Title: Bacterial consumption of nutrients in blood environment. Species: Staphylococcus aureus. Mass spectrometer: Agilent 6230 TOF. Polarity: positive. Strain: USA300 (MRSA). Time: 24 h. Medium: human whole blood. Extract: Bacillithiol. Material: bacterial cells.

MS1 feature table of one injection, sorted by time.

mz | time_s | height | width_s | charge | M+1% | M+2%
403.241 | 60 | 2.4e4 | 5 | - | - | -
654.338 | 60 | 2.4e4 | 6 | - | - | -
683.356 | 60 | 2.1e4 | 4 | - | - | -
71.085 | 60 | 2.0e4 | 6 | - | - | -
561.411 | 61 | 4.1e4 | 5 | - | - | -
465.374 | 61 | 3.7e4 | 10 | - | - | -
517.363 | 61 | 3.4e4 | 10 | - | - | -
535.390 | 61 | 3.1e4 | 4 | - | - | -
615.465 | 61 | 3.1e4 | 6 | - | - | -
595.491 | 61 | 2.9e4 | 6 | - | - | -
633.457 | 61 | 2.8e4 | 6 | - | - | -
559.399 | 61 | 2.4e4 | 4 | - | - | -
577.483 | 61 | 2.2e4 | 7 | - | - | -
593.472 | 61 | 2.2e4 | 4 | - | - | -
523.434 | 61 | 2.1e4 | 6 | - | - | -
723.504 | 61 | 1.9e4 | 9 | - | - | -
631.443 | 61 | 1.7e4 | 4 | - | - | -
249.118 | 62 | 5.1e4 | 7 | - | - | -
376.263 | 62 | 4.4e4 | 5 | - | - | -
309.095 | 62 | 4.3e4 | 5 | - | - | -
423.234 | 62 | 4.2e4 | 6 | - | - | -
422.308 | 62 | 4.0e4 | 5 | - | - | -
251.234 | 62 | 3.7e4 | 4 | - | - | -
700.509 | 62 | 3.7e4 | 3 | - | - | -
531.375 | 62 | 3.5e4 | 5 | - | - | -
503.335 | 62 | 3.5e4 | 13 | - | - | -
409.331 | 62 | 3.3e4 | 6 | - | - | -
305.177 | 62 | 3.1e4 | 6 | - | - | -
635.465 | 62 | 2.9e4 | 6 | - | - | -
329.302 | 62 | 2.8e4 | 4 | - | - | -
431.260 | 62 | 2.5e4 | 10 | - | - | -
602.471 | 62 | 2.5e4 | 7 | - | - | -
436.322 | 62 | 2.4e4 | 4 | - | - | -
329.010 | 62 | 2.3e4 | 5 | - | - | -
721.496 | 62 | 2.3e4 | 8 | - | - | -
327.014 | 62 | 2.3e4 | 5 | - | - | -
577.394 | 62 | 1.9e4 | 6 | - | - | -
579.396 | 62 | 1.8e4 | 6 | - | - | -
113.131 | 62 | 1.7e4 | 6 | - | - | -
479.351 | 62 | 1.7e4 | 6 | - | - | -
497.302 | 62 | 1.5e4 | 6 | - | - | -
466.363 | 62 | 1.5e4 | 7 | - | - | -
235.172 | 63 | 4.7e4 | 6 | - | - | -
333.204 | 63 | 3.8e4 | 8 | - | - | -
325.222 | 63 | 3.8e4 | 8 | - | - | -
333.299 | 63 | 3.7e4 | 9 | - | - | -
340.338 | 63 | 3.5e4 | 4 | - | - | -
284.290 | 63 | 3.3e4 | 8 | - | - | -
219.178 | 63 | 3.2e4 | 9 | - | - | -
239.232 | 63 | 3.2e4 | 7 | - | - | -
361.237 | 63 | 3.2e4 | 11 | - | - | -
337.220 | 63 | 2.9e4 | 6 | - | - | -
223.204 | 63 | 2.8e4 | 7 | - | - | -
395.216 | 63 | 2.2e4 | 5 | - | - | -
502.338 | 63 | 2.0e4 | 11 | - | - | -
378.328 | 63 | 1.6e4 | 12 | - | - | -
343.322 | 63 | 1.6e4 | 6 | - | - | -
351.326 | 63 | 1.4e4 | 6 | - | - | -
266.287 | 64 | 4.9e4 | 8 | - | - | -
311.229 | 64 | 4.8e4 | 5 | - | - | -
239.177 | 64 | 4.8e4 | 5 | - | - | -
173.086 | 64 | 4.7e4 | 6 | - | - | -
324.294 | 64 | 4.2e4 | 6 | - | - | -
253.288 | 64 | 3.9e4 | 7 | - | - | -
170.059 | 64 | 3.8e4 | 5 | - | - | -
285.236 | 64 | 3.0e4 | 5 | - | - | -
217.112 | 64 | 3.0e4 | 19 | - | - | -
257.213 | 64 | 2.7e4 | 4 | - | - | -
726.465 | 64 | 2.4e4 | 16 | - | - | -
397.251 | 64 | 2.4e4 | 5 | - | - | -
343.232 | 64 | 2.3e4 | 7 | - | - | -
685.440 | 64 | 2.2e4 | 20 | - | - | -
210.109 | 64 | 1.9e4 | 5 | - | - | -
210.153 | 64 | 1.7e4 | 4 | - | - | -
193.190 | 64 | 1.7e4 | 4 | - | - | -
205.197 | 65 | 4.8e4 | 8 | - | - | -
213.166 | 65 | 4.1e4 | 6 | - | - | -
225.183 | 65 | 3.6e4 | 7 | - | - | -
335.227 | 65 | 3.3e4 | 8 | - | - | -
210.193 | 65 | 1.9e4 | 4 | - | - | -
356.290 | 65 | 1.8e4 | 7 | - | - | -
310.214 | 65 | 1.7e4 | 5 | - | - | -
231.165 | 65 | 1.4e4 | 5 | - | - | -
354.339 | 66 | 5.4e4 | 7 | - | - | -
535.263 | 66 | 4.7e4 | 6 | - | - | -
155.109 | 66 | 3.5e4 | 10 | - | - | -
352.318 | 66 | 3.1e4 | 8 | - | - | -
215.161 | 66 | 2.9e4 | 8 | - | - | -
446.264 | 66 | 2.9e4 | 6 | - | - | -
390.294 | 66 | 2.4e4 | 6 | - | - | -
342.297 | 66 | 2.3e4 | 5 | - | - | -
526.419 | 66 | 1.7e4 | 9 | - | - | -
520.342 | 66 | 1.5e4 | 22 | - | - | -
532.408 | 66 | 1.4e4 | 9 | - | - | -
407.224 | 67 | 5.4e4 | 6 | - | - | -
348.288 | 67 | 4.2e4 | 8 | - | - | -
378.204 | 67 | 4.0e4 | 19 | - | - | -
169.158 | 67 | 3.9e4 | 10 | - | - | -
176.074 | 67 | 2.7e4 | 5 | - | - | -
159.150 | 67 | 2.7e4 | 8 | - | - | -
599.260 | 67 | 1.9e4 | 6 | - | - | -
357.263 | 68 | 4.1e4 | 7 | - | - | -
331.129 | 68 | 3.9e4 | 5 | - | - | -
322.296 | 68 | 3.3e4 | 6 | - | - | -
517.350 | 68 | 3.2e4 | 7 | - | - | -
680.479 | 68 | 3.1e4 | 21 | - | - | -
261.140 | 68 | 2.9e4 | 10 | - | - | -
372.346 | 68 | 2.6e4 | 4 | - | - | -
435.240 | 68 | 2.5e4 | 7 | - | - | -
155.141 | 68 | 2.5e4 | 8 | - | - | -
188.127 | 68 | 1.9e4 | 5 | - | - | -
681.469 | 68 | 1.5e4 | 8 | - | - | -
349.185 | 69 | 5.2e4 | 6 | - | - | -
185.154 | 69 | 3.8e4 | 14 | - | - | -
167.143 | 69 | 3.5e4 | 11 | - | - | -
487.358 | 69 | 3.4e4 | 13 | 1 | 45 | -
501.348 | 69 | 3.2e4 | 8 | - | - | -
174.025 | 69 | 2.9e4 | 8 | - | - | -
469.126 | 69 | 2.9e4 | 5 | - | - | -
230.186 | 69 | 2.8e4 | 8 | - | - | -
523.321 | 69 | 2.8e4 | 6 | - | - | -
316.226 | 69 | 2.7e4 | 6 | - | - | -
169.121 | 69 | 2.7e4 | 17 | - | - | -
240.098 | 69 | 2.2e4 | 6 | - | - | -
169.087 | 69 | 2.2e4 | 15 | - | - | -
637.405 | 69 | 2.2e4 | 5 | - | - | -
151.119 | 69 | 1.8e4 | 12 | - | - | -
560.523 | 69 | 1.7e4 | 7 | - | - | -
335.278 | 69 | 1.6e4 | 4 | - | - | -
467.258 | 69 | 1.5e4 | 6 | - | - | -
389.201 | 69 | 1.5e4 | 6 | - | - | -
381.207 | 69 | 1.5e4 | 4 | - | - | -
727.460 | 69 | 1.4e4 | 8 | - | - | -
481.230 | 70 | 5.0e4 | 7 | - | - | -
529.121 | 70 | 4.9e4 | 4 | - | - | -
222.119 | 70 | 3.9e4 | 5 | - | - | -
333.158 | 70 | 3.7e4 | 7 | - | - | -
141.127 | 70 | 3.7e4 | 11 | - | - | -
202.149 | 70 | 3.3e4 | 6 | - | - | -
461.288 | 70 | 3.2e4 | 5 | - | - | -
478.294 | 70 | 3.0e4 | 10 | - | - | -
141.092 | 70 | 2.5e4 | 8 | - | - | -
695.445 | 70 | 2.1e4 | 5 | - | - | -
193.150 | 70 | 2.1e4 | 5 | - | - | -
579.368 | 70 | 1.9e4 | 5 | - | - | -
881.357 | 70 | 1.3e4 | 41 | - | - | -
429.318 | 71 | 5.2e4 | 6 | - | - | -
216.195 | 71 | 4.9e4 | 9 | - | - | -
229.199 | 71 | 4.5e4 | 6 | - | - | -
360.038 | 71 | 3.8e4 | 6 | - | - | -
371.131 | 71 | 3.3e4 | 5 | - | - | -
701.400 | 71 | 3.0e4 | 20 | 1 | 47 | -
255.164 | 71 | 2.9e4 | 6 | - | - | -
362.258 | 71 | 2.9e4 | 7 | - | - | -
198.077 | 71 | 2.8e4 | 5 | - | - | -
482.401 | 71 | 2.5e4 | 13 | - | - | -
408.301 | 71 | 2.5e4 | 6 | - | - | -
526.432 | 71 | 2.3e4 | 7 | - | - | -
468.391 | 71 | 2.0e4 | 5 | - | - | -
346.212 | 71 | 1.9e4 | 4 | - | - | -
398.273 | 71 | 1.9e4 | 5 | - | - | -
136.075 | 71 | 1.5e4 | 8 | - | - | -
414.298 | 71 | 1.5e4 | 4 | - | - | -
506.480 | 71 | 1.3e4 | 4 | - | - | -
373.252 | 72 | 4.1e4 | 6 | - | - | -
687.313 | 72 | 3.9e4 | 8 | - | - | -
266.233 | 72 | 3.7e4 | 7 | - | - | -
459.328 | 72 | 3.5e4 | 7 | - | - | -
473.341 | 72 | 3.5e4 | 8 | - | - | -
472.309 | 72 | 3.4e4 | 7 | - | - | -
575.158 | 72 | 3.3e4 | 5 | - | - | -
488.282 | 72 | 3.1e4 | 6 | - | - | -
633.260 | 72 | 3.0e4 | 7 | - | - | -
253.174 | 72 | 2.9e4 | 4 | - | - | -
209.105 | 72 | 2.7e4 | 6 | - | - | -
517.364 | 72 | 2.2e4 | 9 | - | - | -
263.177 | 72 | 2.2e4 | 7 | - | - | -
181.123 | 72 | 2.1e4 | 7 | - | - | -
357.346 | 72 | 2.1e4 | 5 | - | - | -
489.316 | 72 | 2.1e4 | 10 | - | - | -
456.334 | 72 | 1.7e4 | 4 | - | - | -
768.161 | 72 | 1.6e4 | 14 | - | - | -
405.127 | 72 | 1.5e4 | 5 | - | - | -
826.220 | 72 | 1.4e4 | 14 | - | - | -
540.214 | 72 | 1.4e4 | 23 | - | - | -
461.283 | 73 | 4.7e4 | 6 | - | - | -
294.212 | 73 | 3.6e4 | 34 | - | - | -
359.211 | 73 | 3.5e4 | 8 | - | - | -
98.096 | 73 | 3.4e4 | 20 | - | - | -
417.260 | 73 | 3.3e4 | 5 | - | - | -
519.328 | 73 | 2.9e4 | 8 | - | - | -
201.184 | 73 | 2.4e4 | 4 | - | - | -
115.100 | 73 | 2.4e4 | 8 | - | - | -
475.311 | 73 | 2.1e4 | 6 | - | - | -
570.455 | 73 | 1.9e4 | 12 | - | - | -
596.276 | 73 | 1.9e4 | 26 | - | - | -
561.391 | 73 | 1.8e4 | 6 | - | - | -
575.414 | 73 | 1.7e4 | 8 | - | - | -
614.486 | 73 | 1.6e4 | 6 | - | - | -
176.126 | 73 | 1.5e4 | 8 | - | - | -
